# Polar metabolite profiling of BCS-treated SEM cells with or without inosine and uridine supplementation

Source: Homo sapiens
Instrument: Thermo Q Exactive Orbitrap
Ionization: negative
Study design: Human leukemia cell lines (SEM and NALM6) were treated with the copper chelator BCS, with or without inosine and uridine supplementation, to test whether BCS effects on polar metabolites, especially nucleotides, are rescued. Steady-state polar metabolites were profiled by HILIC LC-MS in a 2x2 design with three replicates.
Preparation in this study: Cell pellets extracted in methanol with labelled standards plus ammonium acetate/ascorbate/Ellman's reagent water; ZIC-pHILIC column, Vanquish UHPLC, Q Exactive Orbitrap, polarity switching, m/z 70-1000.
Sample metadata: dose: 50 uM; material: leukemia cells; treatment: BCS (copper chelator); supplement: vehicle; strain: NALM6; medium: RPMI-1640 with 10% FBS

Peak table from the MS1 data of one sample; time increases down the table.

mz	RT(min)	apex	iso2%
197.019	10.41	1.8e5	-
409.031	10.41	1.8e5	-
199.171	10.41	1.6e5	-
461.057	10.41	1.5e5	-
139.005	10.41	1.4e5	-
131.000	10.41	1.2e5	-
519.191	10.41	9.2e4	-
189.022	10.43	3.6e5	-
326.188	10.43	1.1e5	-
89.006	10.43	8.9e4	-
117.021	10.45	1.8e6	-
96.970	10.45	1.7e6	-
99.009	10.45	1.3e6	-
465.089	10.45	2.1e5	-
360.105	10.45	2.0e5	-
367.973	10.45	1.7e5	-
389.017	10.45	1.4e5	-
440.998	10.45	1.4e5	-
177.005	10.45	8.5e4	-
151.982	10.45	8.3e4	-
154.016	10.47	7.2e5	-
157.027	10.47	4.1e5	-
221.031	10.47	1.5e5	-
100.006	10.47	8.3e4	-
539.069	10.49	3.1e5	-
373.101	10.49	2.6e5	-
357.970	10.49	2.3e5	-
442.087	10.49	1.8e5	-
168.031	10.49	1.2e5	-
181.027	10.49	9.7e4	-
185.113	10.49	9.1e4	-
676.091	10.51	6.0e5	-
76.970	10.51	4.9e5	-
263.041	10.51	3.0e5	-
467.046	10.51	2.8e5	-
310.988	10.51	2.5e5	-
112.005	10.51	1.8e5	-
263.058	10.51	1.6e5	-
379.007	10.51	1.3e5	-
82.030	10.51	1.3e5	-
